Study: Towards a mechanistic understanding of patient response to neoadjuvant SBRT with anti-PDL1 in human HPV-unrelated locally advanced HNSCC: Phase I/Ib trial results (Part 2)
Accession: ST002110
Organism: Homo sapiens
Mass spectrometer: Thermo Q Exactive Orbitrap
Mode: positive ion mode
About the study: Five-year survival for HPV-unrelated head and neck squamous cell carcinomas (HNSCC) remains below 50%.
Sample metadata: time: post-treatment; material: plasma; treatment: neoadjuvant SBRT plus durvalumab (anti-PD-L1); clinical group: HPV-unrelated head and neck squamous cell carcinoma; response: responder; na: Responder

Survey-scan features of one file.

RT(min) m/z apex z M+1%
4.90 113.107 2.3e4 - -
4.90 86.079 2.2e4 - -
4.90 436.342 1.9e4 - -
4.91 200.012 1.8e4 - -
4.91 206.988 1.8e4 - -
4.92 115.039 2.1e4 - -
4.93 112.520 7.4e4 - -
4.93 102.536 2.2e4 - -
4.93 128.971 2.0e4 - -
4.93 127.112 1.9e4 - -
4.94 163.075 2.4e4 - -
4.94 172.997 1.9e4 - -
4.95 177.956 2.2e4 - -
4.95 166.004 2.1e4 - -
4.95 315.079 2.1e4 - -
4.96 306.891 2.1e4 - -
4.96 198.978 2.0e4 - -
4.97 276.896 2.1e4 - -
4.97 132.035 2.1e4 - -
4.98 354.041 2.2e4 - -
4.98 236.956 2.0e4 - -
